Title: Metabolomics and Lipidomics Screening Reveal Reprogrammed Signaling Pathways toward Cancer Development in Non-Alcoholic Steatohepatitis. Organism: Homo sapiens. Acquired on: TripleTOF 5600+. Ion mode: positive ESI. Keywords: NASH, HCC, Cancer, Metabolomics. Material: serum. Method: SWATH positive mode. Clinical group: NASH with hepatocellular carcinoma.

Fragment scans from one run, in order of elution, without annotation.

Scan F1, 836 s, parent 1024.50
416.2119/100
1002.5137/57
1005.4033/52
1005.8073/54
1007.0632/55
1008.5345/46
1010.6046/52
1011.0499/64
1011.5331/45
1011.8307/45
1012.4119/49
1013.2999/67
1013.4978/66
1014.0630/74
1014.1719/93
1014.6022/59
1014.8563/46
1014.9928/64
1015.5888/46
1016.2207/58
1016.5037/52
1016.8845/70
1017.0119/83
1017.2389/57
1017.4891/48
1017.7510/64
1017.9061/48
1018.0682/54
1018.3962/58
1018.9778/49
1019.3237/44
1019.8239/90
1020.8538/44
1021.2350/69
1022.3106/54
1022.5610/47

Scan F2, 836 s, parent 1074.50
416.2099/72
1051.0773/43
1051.5156/62
1051.6484/55
1053.1121/100
1053.6370/50
1054.5725/66
1054.9579/57
1056.0012/54
1057.0438/52
1057.5002/50
1059.4261/45
1063.5398/42

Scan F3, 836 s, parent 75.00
50.0125/3
53.0023/15
53.0381/10
56.0496/5
58.0285/3
58.0643/5
58.8691/4
59.0492/100
60.0423/3
60.0816/12
61.0305/2
69.0455/22
70.0660/18
72.0438/3
72.0818/11

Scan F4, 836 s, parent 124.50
55.0545/8
56.0504/5
58.0654/77
59.0488/75
59.0720/17
60.0434/9
61.0268/10
65.0391/27
66.0441/5
67.0574/6
71.0595/6
72.0810/26
72.9348/8
73.0641/32
77.0393/17
79.0564/17
81.0681/10
91.0557/15
93.0356/21
93.0622/13
94.0607/13
97.0728/10
100.0769/8
102.0515/6
105.0666/8
106.0678/9
108.0842/9
109.0129/19
114.0938/16
118.0875/100
119.0900/10
120.0485/8
120.0820/9
121.0308/19
121.0929/22
122.0975/28

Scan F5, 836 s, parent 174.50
55.0555/10
57.0699/15
59.0498/9
65.0391/12
67.0553/8
69.0717/9
73.0653/10
77.0387/11
79.0549/9
84.9601/12
91.0563/17
93.0684/19
102.0914/19
105.0702/10
107.0516/10
107.0831/8
114.9519/8
116.0643/8
129.0685/8
135.0461/21
135.1043/16
149.0235/24
149.1200/9
150.0282/8
151.1001/11
152.0630/13
153.0853/10
154.0661/10
155.1034/11
157.1035/9
158.0982/13
158.1553/100
159.1564/9
163.1189/11
170.0973/8
171.1538/11

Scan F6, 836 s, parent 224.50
55.0535/17
67.0538/16
69.0683/14
77.0389/14
79.0543/10
81.0696/17
83.0836/11
91.0532/11
93.0683/13
95.0845/24
109.0988/15
117.0678/12
119.0847/10
121.1002/12
129.0695/19
133.0997/21
141.0010/13
145.1030/14
147.1161/13
149.0231/65
158.0262/12
159.0638/25
161.1352/10
165.0550/22
171.1016/17
175.1470/37
193.1569/16
205.1582/100
206.1623/16
211.1682/20
212.0656/12
214.0896/12
217.1078/13
219.0500/15
219.1751/17
220.1861/19

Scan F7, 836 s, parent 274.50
57.0686/4
93.0684/2
121.0273/4
149.0216/100
150.0243/14
181.0847/2
195.1035/2
201.0448/7
205.0861/6
237.1555/2
239.1553/3
253.1766/3
254.2075/4
255.2063/3
256.2964/3
266.1540/4
270.2823/4

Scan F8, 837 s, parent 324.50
85.0261/35
95.0844/29
109.1013/47
111.1137/23
112.8925/39
119.0827/27
121.0993/24
131.0873/27
133.0979/43
147.0757/23
171.1186/27
196.1324/33
227.1396/27
240.2292/28
247.1789/28
261.1779/25
263.1570/26
274.1804/30
275.1975/25
277.2162/100
283.1836/30
287.2097/26
291.1889/40
295.2210/58
301.1366/27
307.1953/26
307.2376/31
309.2063/48
310.1725/44
313.2436/24
317.1078/23
317.2228/44
318.1964/23
318.2748/55
320.1558/25
321.1937/34

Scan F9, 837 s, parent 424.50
112.8949/21
147.0667/19
149.0220/25
185.1203/20
223.1322/21
237.1661/22
243.1605/24
295.1030/18
295.1861/24
341.0116/28
341.2873/22
382.2697/20
387.1764/39
389.2365/27
396.2345/19
399.2293/24
401.1921/20
405.2447/27
407.1817/26
409.1650/33
409.2537/27
410.1781/23
411.2029/26
412.1889/22
412.2975/22
413.1803/22
413.2712/22
414.2979/45
415.1635/34
415.2520/22
416.3147/100
417.1984/30
417.3203/39
418.3093/19
419.1170/21
421.2179/39

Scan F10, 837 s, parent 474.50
73.0466/20
147.0661/34
175.1475/19
207.0303/28
221.0840/35
255.2365/20
273.2462/19
295.1021/23
324.9864/17
341.0172/100
342.0179/34
343.0146/29
369.1249/24
412.2898/20
429.0872/77
430.0944/32
431.0840/19
445.1207/72
445.2949/18
446.1315/28
446.2858/18
447.1256/17
453.2281/45
454.2935/28
455.2193/39
457.2689/16
462.1617/18
463.2874/16
465.3195/16
466.2308/20
466.3293/28
467.2177/30
468.2666/24
470.2141/21
470.2877/26
471.2711/22

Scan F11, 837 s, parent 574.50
184.0725/34
349.2786/36
357.2843/50
363.2923/33
367.2889/40
379.3000/42
383.3001/34
462.2099/33
463.2297/38
527.3339/33
551.2903/42
551.3316/37
552.3620/40
554.3373/39
555.2265/58
555.2934/68
557.2637/100
557.3267/34
559.2817/49
561.1788/44
561.2778/99
564.3622/36
565.2922/91
567.2964/59
567.3584/34
568.2438/61
569.3043/65
569.3704/42
571.2582/54
571.3339/38

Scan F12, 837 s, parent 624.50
221.0844/14
255.1172/7
281.0517/8
286.1322/8
299.1401/100
300.1423/18
301.1248/16
327.1276/12
355.0703/35
357.0683/11
393.3001/8
411.1554/9
427.1490/25
428.1541/8
428.2957/7
429.1624/28
429.3217/8
430.1703/10
515.2340/12
587.3336/8
601.2458/12
608.3029/8
609.2587/8
609.3350/11
610.1821/51
611.1761/43
611.3095/11
612.1790/19
612.3428/8
613.1852/9
613.3076/11
614.1830/8
615.2264/10
615.3864/7
617.2694/10
621.3595/8

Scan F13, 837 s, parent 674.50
315.0999/4
341.0188/4
355.0699/3
373.0789/6
421.1133/7
429.0913/7
465.1100/6
466.1166/10
467.1206/19
468.1308/4
529.2148/3
647.2115/3
651.3460/11
652.3746/8
653.3519/6
654.3549/6
655.2388/19
656.3843/5
657.2432/4
657.3431/3
658.2664/4
658.3804/5
659.3303/5
659.4062/4
660.4472/4
661.3419/6
663.2859/4
663.3420/4
664.2974/4
665.3233/5
667.3090/3
669.1898/4
669.2886/3
670.4174/6
671.2126/100
672.2154/43

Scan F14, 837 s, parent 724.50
120.0802/23
499.1127/89
533.3112/20
600.3215/21
670.3680/20
701.2278/35
701.3429/24
701.4092/23
702.3505/49
703.2089/100
703.3405/44
704.2003/52
704.3806/27
705.1950/38
705.3409/47
706.3641/26
707.3388/25
708.3568/31
709.1647/30
709.4273/23
711.3876/66
712.3405/22
712.4142/24
714.3732/20
715.3208/29
716.3286/34
717.3004/31
718.3470/32
719.4152/19
720.3599/28
721.3557/52
722.2772/21

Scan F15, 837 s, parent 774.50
86.0937/40
120.0787/65
129.1022/40
159.0887/66
376.1996/36
463.2544/32
481.2450/48
668.3497/34
698.3611/40
710.3829/43
732.1833/40
752.4308/39
753.3944/32
755.4341/36
757.3772/51
758.2287/35
759.2051/36
760.2199/47
761.3557/61
763.2120/39
763.3661/67
764.3547/44
765.3831/100
766.4008/56
767.4237/88
770.3845/35
772.4621/41

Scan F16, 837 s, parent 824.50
86.0947/41
120.0796/100
129.1006/56
136.0744/49
159.0906/79
416.2125/45
556.2770/41
801.0061/41
801.3941/35
803.3027/72
803.4240/54
804.9255/35
805.4078/59
807.0781/39
807.3762/50
809.4057/80
810.4564/36
811.4471/42
812.5543/37
813.7830/41
815.0182/46
815.4149/49
816.4261/38
817.4479/46
818.4824/49
819.0931/50
820.0494/39
820.4567/39
822.4639/46

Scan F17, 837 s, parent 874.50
86.0956/42
120.0784/82
159.0899/51
416.2145/57
645.3376/65
702.3394/42
819.9151/44
853.4379/57
855.4491/89
858.1447/41
859.2980/56
859.7994/59
860.4762/53
861.1221/43
861.3701/47
861.6306/41
861.7522/59
861.9015/60
863.3866/50
864.6127/47
864.9805/41
865.4667/100
865.8077/41
868.0023/55
870.4551/54

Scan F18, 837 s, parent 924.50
120.0812/85
899.4198/71
902.3338/48
904.7617/52
905.4846/100
911.4843/51
912.8452/52
915.0089/61
915.9067/53
916.0657/48
916.1487/66
916.5414/58
917.3874/88
917.4968/71
917.7415/50
918.5223/77
918.6929/72
918.7798/62
919.2020/52
919.6396/50
919.9156/52
920.4165/51
920.5418/65
920.6694/51
921.2363/50
921.5613/71

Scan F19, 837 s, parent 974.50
120.0794/33
416.2126/100
702.3423/37
944.4525/40
950.6184/28
952.0518/33
953.4075/38
954.0870/27
956.2657/27
969.4811/35
971.0557/27
971.3925/26
972.0574/27

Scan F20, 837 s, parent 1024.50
416.2104/100
702.3469/38
1000.6425/42
1002.5053/52
1002.6201/44
1006.9715/43
1007.1790/39
1009.5281/44
1010.4902/41
1011.0829/46
1011.6750/43
1013.4806/72
1013.8344/52
1013.9636/40
1014.0696/53
1014.1729/38
1014.2590/40
1014.8651/55
1015.7096/60
1016.0482/54
1016.2384/38
1016.6503/38
1016.8959/59
1017.0459/47
1017.1443/40
1017.6729/47
1017.9477/59
1018.5254/58
1019.8471/43
1019.9522/42
1020.6691/44
1021.1611/46
1021.2769/39
1021.3887/44
1021.5586/44
1022.1599/39

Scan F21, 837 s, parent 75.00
51.0226/5
52.0248/4
53.0017/18
53.0392/3
54.0025/4
55.0532/19
57.0338/2
58.0640/4
59.0483/100
60.0451/15
60.0773/6
61.0320/41
65.0357/3
67.0517/4
68.0477/7
69.0436/27
70.0651/13
72.0804/13
73.0622/2

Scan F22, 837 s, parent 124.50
53.0406/7
56.0518/9
57.0707/6
58.0667/45
59.0498/33
59.0721/13
61.0335/6
65.0388/10
66.0476/6
67.0418/7
69.0727/6
70.0667/10
71.0504/6
71.9480/10
72.0811/17
73.0642/14
77.0399/14
80.0527/6
81.0700/11
84.9598/7
91.0545/18
93.0601/21
95.0870/6
103.0563/9
105.0666/7
108.0783/13
109.1038/6
112.0820/6
114.0823/6
115.0564/8
116.0627/7
118.0874/100
120.0826/7
121.0296/34
121.0922/18
122.1004/15

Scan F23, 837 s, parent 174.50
57.0703/10
59.0501/5
71.0500/5
73.0642/13
81.0688/8
84.9589/6
91.0525/9
93.0660/7
97.0698/6
102.0901/21
105.0674/13
107.0836/8
109.0987/7
111.0814/5
112.8939/9
115.0522/5
121.0316/6
121.0965/10
129.0712/5
130.0640/8
133.0657/9
135.0449/12
135.0921/10
139.0732/6
149.0239/21
151.1145/6
156.0815/5
158.0938/6
158.1535/100
159.1571/14
160.1105/6
162.1104/11
163.0409/8
163.1223/14
167.0726/6
170.0985/9

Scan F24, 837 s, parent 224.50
57.0691/15
67.0541/20
69.0700/15
77.0378/20
81.0704/23
83.0851/15
91.0544/18
93.0706/17
95.0852/37
97.1013/15
109.1000/16
119.0863/17
129.0627/17
133.0986/21
140.9991/18
149.0217/100
158.0290/16
159.0642/33
165.0536/20
175.1464/42
177.0542/27
177.1261/21
181.0885/16
193.1577/33
202.1088/15
205.1582/81
207.1600/18
208.1672/17
209.1554/16
211.1660/30
214.0848/22
217.1048/18
219.0484/16
219.1655/15
220.1778/33
222.1152/21

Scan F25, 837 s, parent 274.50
57.0686/3
81.0684/3
91.0537/2
93.0678/3
95.0828/3
107.0857/3
112.8933/3
121.0273/4
133.1012/2
149.0214/100
150.0234/16
153.0846/3
159.1115/3
161.1287/2
179.1004/2
181.0829/3
201.0438/14
205.0839/5
221.1428/2
236.1995/4
240.2302/3
250.1742/3
251.1916/3
254.2091/7
256.2951/5
266.1470/4
270.2756/5

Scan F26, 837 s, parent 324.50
85.0276/32
107.0847/31
111.1170/37
112.8943/34
121.1006/26
133.1012/31
135.0828/25
135.1193/25
147.1180/25
153.0865/25
163.1480/29
185.0804/39
196.1346/45
240.2350/37
269.1990/27
273.1644/34
277.2168/100
279.2050/26
283.1895/48
291.1935/35
295.2301/39
297.1669/26
301.2193/33
305.1643/42
305.2289/25
307.1218/30
307.2330/25
309.1963/40
310.1787/42
312.2339/29
315.1364/38
317.1192/29
317.2310/92
318.2785/65
319.2280/25
321.2205/57

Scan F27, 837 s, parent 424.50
185.1167/28
207.0283/24
221.0833/23
243.1656/31
323.2722/27
337.2546/17
341.0286/27
355.2629/22
384.2793/16
386.2252/26
387.1751/23
393.2466/25
401.1603/17
409.1719/42
411.1645/21
411.2247/19
411.3174/16
412.2119/17
412.2798/21
413.2148/28
413.2785/28
414.1913/20
414.3002/31
415.2414/31
416.2183/19
416.3121/100
417.2614/19
417.3190/27
419.1941/21
419.2283/18
420.3032/18
421.2411/27
422.2497/18

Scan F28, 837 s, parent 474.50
73.0444/18
147.0625/29
171.1373/17
207.0291/21
221.0799/43
255.2294/20
273.2415/18
281.0501/19
295.1008/22
341.0157/85
342.0196/39
343.0077/23
369.1172/41
371.1195/19
428.2789/21
429.0869/70
430.0879/36
431.0909/23
439.2649/18
445.1179/100
446.1215/43
447.1162/25
453.2052/18
454.2751/23
455.2118/46
457.2675/21
459.1762/25
460.2755/26
461.2939/22
462.1334/18
463.2273/20
466.3231/30
469.2573/22
470.2826/20
471.2242/36
471.2781/20

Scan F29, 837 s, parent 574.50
184.0748/55
223.0856/36
319.2572/53
337.2629/41
357.2820/34
363.2796/38
381.2488/35
551.2081/47
551.3047/47
553.2355/46
553.2981/47
555.2872/86
555.3843/40
557.2429/46
557.3139/57
559.2916/68
561.3264/55
562.3166/81
563.3311/37
564.2939/59
565.3019/52
567.2806/35
568.2933/35
569.2544/100
569.3055/48
570.3267/37
571.3033/93

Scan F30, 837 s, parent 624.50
205.0977/8
221.0846/10
281.0503/9
286.1374/8
299.1414/100
300.1440/20
301.1186/11
327.1389/9
355.0721/35
356.0685/16
357.0653/10
358.0686/7
411.1603/12
413.3083/8
427.1512/30
429.1617/29
429.3201/11
515.2287/10
516.2200/9
601.2741/19
605.3207/7
606.3391/10
607.2933/9
608.2267/9
610.1842/45
610.3130/12
611.1907/33
612.1913/24
613.1922/17
613.3036/15
613.4075/7
614.1748/11
615.2448/9
617.2739/11
619.3096/14
620.3788/8

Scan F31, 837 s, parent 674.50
333.1089/4
355.0694/5
357.1046/7
373.0796/8
421.1144/8
429.0934/11
465.1032/6
466.1195/14
467.1198/22
468.1266/9
528.1947/4
529.2136/4
587.1979/4
639.3552/4
647.2425/4
651.3538/12
652.3470/11
653.3428/13
654.3588/4
655.2390/17
656.2451/5
656.3843/5
657.2422/7
657.3619/6
659.3660/3
660.4097/7
663.2233/5
663.3231/7
665.2540/6
666.2458/3
666.3408/4
670.4073/3
671.2139/100
671.3553/5
672.2144/45
672.4450/4

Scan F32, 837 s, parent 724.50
120.0816/19
499.1135/79
500.1154/35
693.1915/20
700.4107/26
701.2117/20
701.3826/45
702.3350/22
703.2065/100
703.3215/46
703.3871/21
704.2095/42
704.3333/22
705.2015/20
705.3507/36
707.3571/28
708.3541/19
709.1853/21
709.3594/26
709.4464/20
710.3677/25
711.4315/34
712.3358/29
713.3454/23
714.3110/20
715.3353/74
716.3064/22
717.3546/42
718.4602/23
719.3255/21
719.3965/31
720.3777/33
720.4415/21
721.3519/93

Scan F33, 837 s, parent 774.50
86.0947/26
120.0784/40
129.1006/26
159.0889/46
359.1558/22
651.3354/25
751.3738/23
752.4482/37
753.4059/26
754.3486/27
754.4387/26
758.2200/37
760.2271/41
762.4050/28
763.3631/88
764.3975/52
765.3796/100
767.3886/34
767.4396/25
767.6105/30
768.3970/26
769.3788/28
771.1823/27
771.3987/40
772.4725/33

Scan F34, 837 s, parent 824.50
86.0970/42
120.0809/100
129.1017/69
159.0906/67
477.2574/37
783.9187/44
784.4023/41
803.3096/55
807.2590/41
808.5989/69
809.4308/57
810.3747/75
810.8465/47
811.7098/45
812.1518/40
812.2830/50
812.5723/47
814.3484/50
814.5884/44
816.4254/38
817.4880/42
817.6935/53
818.4247/37
819.4827/49
821.4070/56

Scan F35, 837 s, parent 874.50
86.0956/56
120.0795/94
129.1004/46
136.0747/45
159.0899/66
416.2184/100
556.2761/38
574.2753/44
702.3517/64
853.4330/66
854.4491/70
858.1450/43
859.3821/52
860.9665/45
861.7736/54
862.9075/65
864.2632/65
864.4542/40
865.4682/49
865.6998/39
866.4826/39
868.9705/40
869.4744/44
872.4664/39

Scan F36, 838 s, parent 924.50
120.0793/46
159.0911/39
416.2159/62
898.7363/45
906.4740/38
909.1725/39
910.1825/45
913.4818/40
914.7985/47
914.9208/66
915.2781/39
915.4564/56
915.6506/40
916.2026/48
916.4591/41
917.2505/51
917.4291/41
917.7278/42
918.0262/37
918.4307/100
918.6735/40
918.8801/41
919.4315/59
919.9066/48
920.0115/56
920.4375/48
920.8096/48
921.0525/39
921.2843/50
921.4234/71
922.0560/40
922.7531/40

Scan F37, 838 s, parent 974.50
248.1254/37
416.2129/100
702.3402/53
950.6764/44
962.5942/47
963.4540/63

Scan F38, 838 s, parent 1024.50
416.2106/98
702.3409/43
1002.6275/58
1004.3973/43
1004.7350/42
1005.5120/44
1008.8810/48
1010.9863/67
1011.2548/44
1012.0657/47
1012.3170/48
1012.5884/49
1013.0737/54
1013.5042/49
1013.9595/50
1014.0670/51
1014.1984/42
1014.7292/46
1015.0554/51
1015.2737/45
1015.4088/42
1015.6135/48
1015.7897/52
1016.2889/57
1016.4220/56
1016.5327/44
1016.6587/58
1016.9377/100
1017.7346/52
1018.4073/50
1018.6024/52
1019.5018/50
1020.5121/42
1021.0757/45
1021.3010/53
1021.6390/75

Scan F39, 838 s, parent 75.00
51.0227/8
53.0009/14
53.0386/7
55.0535/6
56.0490/2
58.0276/3
58.0651/7
59.0481/100
60.0478/11
61.0270/6
61.0373/7
65.0364/5
69.0441/13
70.0524/4
70.0649/4
72.0769/4

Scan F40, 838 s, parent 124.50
55.0549/8
58.0651/34
59.0482/48
59.0705/20
60.0445/8
61.0215/5
65.0378/34
66.0452/6
67.0522/7
69.0668/12
70.0650/11
71.0459/9
72.0790/20
73.0634/31
77.0404/13
78.0350/8
79.0537/12
81.0674/16
84.0859/9
84.9584/6
91.0517/15
92.0449/7
93.0578/12
101.0780/11
103.0596/8
107.0756/9
108.0808/31
109.0716/9
112.8931/6
113.1035/8
114.0907/17
115.0754/14
118.0846/100
119.0873/8
121.0275/22
122.0970/14
